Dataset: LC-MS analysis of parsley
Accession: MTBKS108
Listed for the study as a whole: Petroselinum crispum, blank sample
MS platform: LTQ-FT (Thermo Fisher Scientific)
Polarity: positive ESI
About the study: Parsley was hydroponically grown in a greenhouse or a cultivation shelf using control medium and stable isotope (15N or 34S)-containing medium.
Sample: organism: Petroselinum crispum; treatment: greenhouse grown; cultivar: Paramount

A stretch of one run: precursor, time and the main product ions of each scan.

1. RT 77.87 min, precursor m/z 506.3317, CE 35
214.9623;120
235.2318;273
252.9823;116
256.2201;123
301.0630;218
302.1587;778
327.1172;386
401.8978;137
454.8467;134
461.8351;148
470.3911;207
471.3935;942
488.2550;1000
489.1698;300

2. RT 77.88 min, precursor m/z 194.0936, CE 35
116.0969;124
129.9172;77
130.9577;73
132.0577;53
132.9669;449
134.0769;164
143.9874;162
146.9698;311
160.9890;268
162.0069;315
163.0215;1000
164.9480;701
177.0683;56
178.9724;969

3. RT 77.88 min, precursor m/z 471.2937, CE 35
201.1245;67
217.2180;188
235.1724;171
289.2402;68
309.2383;1000
325.1970;101
343.2676;152
361.2636;57
379.2443;56
399.2411;58
417.3389;273
435.2517;254
452.7352;62
453.3556;437

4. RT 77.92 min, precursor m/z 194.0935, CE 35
116.0009;109
130.0206;65
131.0661;62
132.0547;43
133.0103;433
133.9763;175
143.9675;141
147.0767;321
161.0064;271
162.0345;312
163.0255;938
164.9689;656
177.0614;77
179.0292;1000

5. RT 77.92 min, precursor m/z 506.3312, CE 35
234.9826;369
273.0319;360
301.2461;796
302.0626;850
309.3519;252
318.3768;300
327.2780;612
376.3775;255
418.4548;197
447.4402;246
448.2818;386
471.1927;1000
488.1838;955
488.8714;470

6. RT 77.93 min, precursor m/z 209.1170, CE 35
120.9633;10
149.0291;12
149.9777;14
152.0452;13
163.1455;13
168.0058;281
168.9903;450
177.1380;26
178.1243;100
178.9948;26
181.0608;93
182.1050;157
194.0613;127
195.1497;1000

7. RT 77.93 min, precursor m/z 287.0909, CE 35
158.1169;16
200.9984;25
202.0961;44
203.0117;1000
214.9752;15

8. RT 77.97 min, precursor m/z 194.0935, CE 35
115.9621;105
129.9363;75
131.0261;94
132.0114;51
133.0547;453
133.9697;174
143.9179;160
146.9944;345
161.0076;303
162.0305;319
163.0084;984
164.9728;721
177.0501;66
179.1097;1000

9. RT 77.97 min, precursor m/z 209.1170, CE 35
121.8735;34
145.9644;16
150.1352;48
152.0582;16
162.9788;41
168.0599;406
169.0396;1000
177.0757;25
178.0664;177
179.0592;75
181.0531;115
182.0945;413
194.2017;96
195.0599;692

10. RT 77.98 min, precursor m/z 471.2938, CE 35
217.1223;234
235.2399;175
259.1417;61
289.2527;81
301.3108;54
309.1902;1000
325.3557;154
343.2999;128
361.3386;67
379.3051;84
399.2571;57
417.3123;343
435.3835;271
453.2268;502

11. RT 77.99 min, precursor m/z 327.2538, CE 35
128.9131;38
143.0368;25
174.9655;33
209.2076;29
213.0959;43
217.2410;165
227.1232;32
235.1390;300
249.3016;59
251.0171;157
253.1587;48
281.2157;27
291.2612;48
309.2452;1000

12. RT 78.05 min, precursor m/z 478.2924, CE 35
337.2487;1000
460.1990;45

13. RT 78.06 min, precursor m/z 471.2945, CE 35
217.1057;202
235.2470;199
277.2955;84
297.1447;61
307.2391;64
309.2362;1000
325.3287;150
343.2681;146
361.2505;77
379.2912;80
399.2705;76
417.3271;302
435.2724;254
453.2155;423

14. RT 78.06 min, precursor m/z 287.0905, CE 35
201.0168;26
202.1211;45
203.0359;1000
215.0713;12

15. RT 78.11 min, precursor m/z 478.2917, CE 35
337.2987;1000
460.2222;41

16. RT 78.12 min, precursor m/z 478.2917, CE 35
337.4322;152
338.3134;1000
461.2330;52

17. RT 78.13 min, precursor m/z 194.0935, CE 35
116.9854;102
130.9932;91
132.9813;174
133.9956;449
135.0944;146
145.1124;146
148.0913;339
162.0662;354
163.0367;415
164.0039;937
165.0186;186
165.9846;645
179.0201;160
180.1373;1000

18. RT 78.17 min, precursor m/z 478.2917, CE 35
337.2759;1000
460.2173;41

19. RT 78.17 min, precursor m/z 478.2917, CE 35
337.5067;203
338.2650;1000
461.2450;60

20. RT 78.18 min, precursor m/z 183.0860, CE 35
104.9350;67
115.0639;96
123.1150;352
124.9018;63
137.1710;175
138.1373;104
138.8240;1000
142.0552;308
147.0271;585
151.0020;79
156.8473;71
165.0581;790
165.9454;61
168.1501;223

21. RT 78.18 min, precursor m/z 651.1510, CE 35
271.1096;1000
403.2159;27
433.0805;52
475.2200;32
501.1894;14
519.1735;617
565.0145;50
607.2950;10
632.6255;16

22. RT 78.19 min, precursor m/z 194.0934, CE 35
117.0125;98
132.0291;86
132.9982;162
133.9803;396
135.0995;155
145.0909;146
148.0166;325
162.0162;280
163.0150;387
164.0308;847
165.0275;152
166.0077;623
178.9979;95
180.0303;1000

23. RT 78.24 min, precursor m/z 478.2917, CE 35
337.2625;115
338.3774;1000
461.2125;48

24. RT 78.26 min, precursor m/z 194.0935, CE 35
117.0500;104
130.9745;100
132.9478;147
133.9533;439
135.1089;176
144.9908;151
148.0157;318
161.9948;324
163.0181;424
164.0317;944
165.0316;169
166.0007;646
179.0214;115
179.9996;1000

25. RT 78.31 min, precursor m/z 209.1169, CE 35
121.0494;10
149.0673;15
168.0925;374
177.0301;70
178.1137;15
181.0129;107
194.0376;1000

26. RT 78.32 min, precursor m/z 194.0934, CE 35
115.9415;111
130.0262;50
131.0536;89
132.0028;48
132.9870;431
133.9822;170
143.9869;160
147.0126;299
160.9952;282
161.9793;318
163.0144;921
164.9525;675
177.0975;77
178.9819;1000

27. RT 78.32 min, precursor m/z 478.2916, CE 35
308.3192;11
337.2466;251
338.2664;200
339.3595;1000
462.2150;64

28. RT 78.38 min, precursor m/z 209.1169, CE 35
149.0565;11
168.0199;339
177.0203;66
178.1137;14
181.1169;105
194.0201;1000

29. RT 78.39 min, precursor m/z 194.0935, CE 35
116.0367;123
129.9290;84
131.0082;74
131.9475;54
133.0067;464
133.9818;155
144.0565;128
146.9462;368
161.0210;293
162.1497;389
162.9887;927
165.0533;740
177.0617;59
179.0721;1000

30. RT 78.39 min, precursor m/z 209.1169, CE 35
121.1496;13
122.0465;16
150.1789;20
168.0249;266
168.9700;542
177.1233;33
178.1175;105
179.1011;32
180.2116;16
181.1236;103
182.1140;180
194.1232;149
195.0737;1000

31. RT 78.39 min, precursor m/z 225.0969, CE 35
104.8762;87
113.0125;68
147.1080;80
165.0702;221
169.0281;92
179.1536;181
183.1594;260
184.0005;278
189.1219;144
193.0490;212
197.2444;121
207.0575;1000
209.0971;224
210.0931;108

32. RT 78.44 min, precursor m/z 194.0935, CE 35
115.9948;109
130.0212;65
131.0732;91
132.0145;53
132.9642;432
134.0456;167
143.9644;155
146.9541;332
161.0031;243
162.0159;300
162.9993;1000
165.0198;690
177.0566;78
179.0148;980

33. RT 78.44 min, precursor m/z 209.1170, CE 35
122.0031;15
150.1396;23
163.0377;21
167.1251;15
168.0245;325
169.0202;639
177.0318;29
178.0677;121
179.1002;39
180.1886;16
181.0614;104
182.1631;204
194.0427;158
195.0491;1000

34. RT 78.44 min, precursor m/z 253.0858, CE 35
107.0977;33
129.0059;73
150.9489;1000
151.9535;51
169.1829;38
178.9977;30
195.2020;33
196.9647;62
207.0666;46
217.2645;29
225.1957;98
235.1731;159
237.1434;32
238.1709;144

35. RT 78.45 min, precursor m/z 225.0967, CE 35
104.8479;354
146.9883;165
161.1353;117
164.9928;193
179.1002;313
181.1111;156
183.1975;533
184.0077;566
193.1089;416
197.1290;351
207.0858;1000
208.2536;221
209.2015;325
211.1297;153

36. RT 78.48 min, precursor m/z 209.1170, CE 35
120.9903;20
122.0497;17
150.0465;28
163.0988;23
168.0108;315
169.0309;627
177.0040;34
178.0284;114
179.0817;39
180.0644;11
181.0941;108
182.1320;247
194.1306;164
195.0650;1000

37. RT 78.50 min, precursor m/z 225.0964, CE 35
104.9588;366
122.9004;101
147.0628;238
151.1715;114
160.8447;94
165.0463;168
179.1042;277
182.9841;322
183.9538;387
189.2339;223
196.9919;272
207.0527;1000
208.8233;229
210.0726;367

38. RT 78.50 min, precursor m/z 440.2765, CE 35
237.0918;11
275.2480;23
284.1294;10
299.2798;693
315.2740;17
366.4041;17
379.0973;80
380.4413;16
394.3675;13
396.2578;20
404.3200;21
422.1673;1000

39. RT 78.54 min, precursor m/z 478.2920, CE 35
337.2867;1000
460.1808;40

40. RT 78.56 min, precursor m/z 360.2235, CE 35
105.9941;27
189.9003;15
214.0553;12
218.0958;12
259.0463;10
304.0462;11
314.1735;15
315.3282;58
323.8140;10
324.6827;12
341.3259;1000
342.3944;298

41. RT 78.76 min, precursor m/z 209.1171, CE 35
120.9722;10
149.1207;15
167.9643;381
177.0440;72
178.0758;17
181.0419;112
194.0770;1000

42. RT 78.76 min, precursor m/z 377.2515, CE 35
168.8924;126
240.2189;118
243.2355;233
253.1290;108
282.7590;173
289.2995;103
300.2973;206
309.2811;130
315.2266;563
319.2844;107
331.2277;125
336.0909;112
359.3735;1000
368.2642;153

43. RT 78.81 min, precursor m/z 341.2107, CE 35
148.9689;288
149.9813;200
177.0038;84
178.0731;65
191.0957;86
192.0351;78
218.1755;61
243.1156;438
244.1917;940
268.1584;75
286.1014;164
314.3273;89
323.2221;94
324.2358;1000

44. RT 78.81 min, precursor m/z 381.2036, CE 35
190.0518;58
216.0849;36
243.0885;67
245.1903;466
267.1573;140
283.2985;42
293.0739;49
317.1416;36
321.3295;182
323.2512;83
335.2794;92
346.2994;49
362.1961;68
363.3488;1000

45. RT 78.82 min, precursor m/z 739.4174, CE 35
270.9618;956
313.2000;575
381.3508;611
393.3910;385
407.1540;493
433.2896;639
437.3488;454
478.1044;365
520.3751;385
623.7960;362
679.2718;528
684.9564;1000
720.5707;371
721.2622;391

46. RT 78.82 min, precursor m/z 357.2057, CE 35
162.1304;70
213.2224;72
217.1318;81
219.1104;101
237.9205;75
263.2796;64
270.9890;323
297.2054;70
314.1045;111
321.2874;70
325.3651;170
330.3849;68
338.2562;713
339.3282;1000

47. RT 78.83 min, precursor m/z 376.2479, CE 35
163.1836;120
209.1917;160
236.1311;202
242.7960;127
296.2367;169
303.1444;130
309.1828;511
315.2421;523
317.2144;192
319.2424;1000
323.2473;177
331.2778;325
341.3906;123
359.2014;733

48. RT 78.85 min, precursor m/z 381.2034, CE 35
189.1898;48
218.2415;49
242.9821;41
245.2172;833
257.1589;55
265.2658;59
293.1283;48
297.1746;103
298.2843;70
299.1441;40
306.8950;40
318.9725;103
353.1625;48
363.3121;1000

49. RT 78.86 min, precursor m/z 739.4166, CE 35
363.1805;287
380.1302;431
381.4302;1000
407.1960;274
457.1915;293
465.4786;278
523.4758;572
536.2139;364
579.3412;268
603.3929;260
607.3298;251
681.0429;527
720.7402;311
721.6180;488

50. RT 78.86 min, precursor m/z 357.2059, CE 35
149.0415;95
161.1362;85
165.9079;102
185.0518;150
204.9901;85
257.0928;140
283.2029;166
296.2500;200
311.2045;245
315.2974;163
321.3796;107
324.9721;109
329.0641;86
339.2646;1000

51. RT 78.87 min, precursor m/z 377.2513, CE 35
221.1945;63
231.1963;119
233.1398;65
273.0241;104
289.1799;70
291.3176;240
303.0298;115
315.2192;183
317.2816;101
319.1180;132
331.2443;91
333.0600;157
358.7491;167
359.4398;1000

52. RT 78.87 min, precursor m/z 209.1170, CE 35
120.9824;11
149.1100;12
168.0322;348
177.0733;70
178.0789;13
181.0745;105
194.0353;1000

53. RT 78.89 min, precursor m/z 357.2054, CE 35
165.0740;86
191.0299;191
202.2287;104
203.1862;77
224.9584;110
257.2951;213
269.1649;102
273.3387;79
283.0025;107
295.0687;82
321.3442;167
325.0077;99
339.4175;1000
341.1781;124

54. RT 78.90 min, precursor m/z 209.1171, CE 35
149.0472;14
167.9961;386
177.1116;79
178.0972;15
181.0713;116
194.0195;1000

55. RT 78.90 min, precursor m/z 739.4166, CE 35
314.2366;385
363.2906;507
377.3654;496
381.4343;580
395.1954;784
397.2366;475
537.3493;859
553.0722;460
557.4313;465
605.2597;368
680.3528;554
684.4102;389
707.6224;417
721.3780;1000

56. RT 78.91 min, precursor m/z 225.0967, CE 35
94.8735;57
104.9137;81
146.8968;68
165.0087;72
169.0064;61
179.0453;147
181.1585;61
182.9187;135
183.8451;333
189.0342;193
197.1462;239
206.9740;1000
208.9211;117
210.0074;197

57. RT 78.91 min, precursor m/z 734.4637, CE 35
237.1496;351
303.1945;389
463.6738;428
480.1858;353
491.1431;574
511.4635;536
555.2131;359
599.3412;351
610.6009;314
622.0507;390
633.1667;809
634.3703;400
699.5844;544
716.5646;1000

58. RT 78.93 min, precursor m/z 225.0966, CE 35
104.8877;90
122.9919;41
137.0018;76
147.0422;78
165.1595;120
169.0914;105
179.0613;112
183.0018;146
183.9411;285
189.0665;151
197.1730;276
207.0979;1000
209.1492;45
210.1633;128

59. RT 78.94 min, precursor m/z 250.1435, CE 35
124.0211;124
148.1134;82
175.0518;109
188.1260;114
188.9663;234
190.0175;151
204.1333;409
206.2351;298
208.2309;203
222.2472;250
232.2702;1000
235.0927;418
242.2130;109
242.8909;341

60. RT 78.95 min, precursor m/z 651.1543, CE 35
271.1141;1000
313.1630;11
403.1273;24
433.1272;62
475.0261;30
519.0974;612
565.1578;38

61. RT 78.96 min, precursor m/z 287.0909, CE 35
200.9802;31
202.1596;52
202.9997;1000
215.0226;16
269.2595;14

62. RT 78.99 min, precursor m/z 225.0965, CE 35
136.9861;60
147.0507;142
165.0867;96
167.2106;73
169.0984;87
179.0996;103
181.0328;54
182.9436;110
183.9830;200
189.0382;158
197.1173;203
206.9790;1000
209.0021;69
210.0931;66

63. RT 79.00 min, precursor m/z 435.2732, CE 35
147.0423;148
165.0016;85
175.2157;17
193.1954;30
217.1341;88
235.1627;203
253.2125;475
271.0532;1000
311.2007;20
361.1053;19
375.2919;35
399.2613;27
416.9621;751
417.8601;36

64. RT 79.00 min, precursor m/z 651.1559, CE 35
271.0969;1000
403.1815;26
433.1730;60
475.1501;27
501.1400;11
519.0958;602
565.1696;51
615.2072;13
633.3322;18

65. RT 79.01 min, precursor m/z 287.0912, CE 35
200.9349;33
203.0074;1000
214.9659;19
255.2039;12
268.1768;15
269.1646;14

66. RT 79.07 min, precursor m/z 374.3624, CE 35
118.0299;23
121.9675;58
326.3423;1000
338.4146;53
356.3756;527

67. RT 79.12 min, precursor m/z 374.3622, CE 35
118.0407;20
121.9691;62
312.3550;32
326.3937;1000
338.3829;52
356.3881;492

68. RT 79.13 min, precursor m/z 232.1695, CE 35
68.9632;20
83.0146;11
92.9891;31
105.0363;102
110.9729;1000
119.9490;10
122.0493;288
214.1111;12

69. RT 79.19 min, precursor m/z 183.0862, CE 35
98.9996;33
111.0632;36
128.9233;124
141.9330;25
146.9777;682
165.0550;1000

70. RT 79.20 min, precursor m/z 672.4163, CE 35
208.9652;356
331.0852;504
365.4340;310
367.2775;404
475.4075;1000
568.2291;279
583.4446;338
591.2775;414
619.3731;352
627.7929;287
637.4600;454
650.3580;536
653.7288;368
654.6321;960

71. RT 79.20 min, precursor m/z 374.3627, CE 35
117.9596;19
121.9949;46
312.3023;31
326.3994;1000
330.4113;17
338.3998;42
356.4101;496

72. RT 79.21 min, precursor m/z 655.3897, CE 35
251.0428;271
322.9698;645
393.0551;307
453.4599;247
464.9746;333
467.4211;330
521.3534;360
525.1378;480
532.1994;401
576.3685;685
581.3952;521
600.5998;350
636.4023;711
637.3932;1000

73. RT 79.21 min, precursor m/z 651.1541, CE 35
271.0273;1000
313.0711;13
403.1398;30
433.0637;33
475.2516;30
519.0615;591
565.0928;56
632.8082;15

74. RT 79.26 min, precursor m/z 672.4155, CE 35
313.3091;483
331.0751;1000
385.1096;118
474.9937;495
476.7980;118
492.4890;198
558.9542;289
576.7073;146
597.4242;130
611.2994;157
637.1569;192
653.7327;532
654.8109;452
655.4537;188

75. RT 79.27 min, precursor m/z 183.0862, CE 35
99.0109;31
111.0445;32
123.0370;11
129.0423;111
141.8980;28
146.9926;628
164.9572;1000

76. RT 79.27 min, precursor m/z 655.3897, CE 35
403.3187;390
437.2178;345
491.1538;957
495.5161;318
505.6047;406
523.1938;420
525.4550;352
567.3442;491
581.2056;352
592.3140;360
595.6171;962
619.4163;336
623.5891;538
636.9730;1000

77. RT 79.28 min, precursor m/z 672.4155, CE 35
213.1331;202
253.2315;202
293.1516;991
305.1256;260
375.1549;169
387.0095;170
397.3504;197
410.8140;182
485.5157;372
567.6916;156
583.5671;166
615.2924;593
629.1608;480
655.2885;1000

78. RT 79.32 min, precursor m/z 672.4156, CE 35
331.0455;774
369.1404;203
475.2439;655
484.1937;142
492.1964;229
492.8002;120
567.1596;113
591.2614;161
613.6257;184
637.1761;1000
643.7109;103
653.3668;237
654.0992;331
654.8344;435

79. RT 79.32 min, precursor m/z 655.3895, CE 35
195.1110;170
265.0949;154
287.2573;135
323.1709;216
327.2617;139
384.3350;147
453.4705;133
491.1134;548
572.8652;189
581.3777;147
595.5308;678
597.0720;235
636.7348;780
637.4234;1000

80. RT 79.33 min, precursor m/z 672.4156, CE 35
253.3011;403
311.3480;1000
405.2208;559
441.1868;612
445.7168;430
483.3809;403
485.3052;365
520.6175;353
581.6851;657
599.2919;390
613.4951;506
627.2625;536
655.0965;337
655.7291;560

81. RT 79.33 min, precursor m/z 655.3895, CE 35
328.9411;290
347.4067;277
350.2651;159
381.4335;139
406.0714;168
470.7867;211
478.3373;158
490.9811;139
492.4039;366
578.7726;139
590.1550;142
637.2593;289
638.3916;1000
639.2975;177

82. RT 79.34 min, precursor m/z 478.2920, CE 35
154.9684;15
245.2121;18
263.2646;43
306.2869;20
314.1206;10
315.3576;16
319.1466;13
337.2953;914
417.0563;36
460.2613;1000

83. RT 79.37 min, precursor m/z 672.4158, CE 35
283.1152;201
293.0358;392
367.3361;311
497.1481;291
508.1495;268
519.4256;260
541.3298;376
556.0533;200
587.1584;333
623.6467;192
627.4591;217
629.3762;315
655.6832;1000
656.6562;297

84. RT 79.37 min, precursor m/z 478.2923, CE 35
245.2555;18
263.2394;49
315.3837;10
337.3277;839
417.0951;43
460.1276;1000

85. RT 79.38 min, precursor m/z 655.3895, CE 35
335.0227;276
400.0686;413
456.3073;330
491.1622;619
494.3408;426
542.6495;385
578.3556;372
585.4935;750
596.4503;576
613.4302;646
620.7747;468
638.5424;1000
639.4351;799
640.3521;344

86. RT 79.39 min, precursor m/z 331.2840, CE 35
106.0577;10
252.9512;25
254.9243;29
286.3039;17
313.3739;1000

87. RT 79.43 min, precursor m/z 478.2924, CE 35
245.2860;23
263.2992;51
306.2708;20
337.3027;783
417.0679;47
460.1403;1000

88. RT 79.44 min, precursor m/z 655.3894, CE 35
322.1619;464
324.8085;569
440.2468;492
441.0602;686
477.5022;525
496.9087;419
523.1553;531
571.4031;585
582.3053;548
588.0921;437
596.6938;668
599.3964;531
638.1263;651
639.4367;1000

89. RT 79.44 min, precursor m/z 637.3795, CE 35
201.0680;18
301.1390;38
313.3046;1000
331.0801;16
341.2698;27
355.3076;17
385.4112;29
397.1105;22
409.2990;25
439.2337;148
457.2003;571
475.2313;158
505.1204;16
619.3702;37

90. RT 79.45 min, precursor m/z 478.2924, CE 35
246.2485;11
264.2867;31
337.7091;292
417.2266;15
418.1246;29
421.1328;11
435.2990;19
461.1757;1000

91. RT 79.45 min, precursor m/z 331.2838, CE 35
174.9843;10
176.9191;12
252.9036;34
255.0673;21
271.1062;15
313.2082;1000
314.0753;16
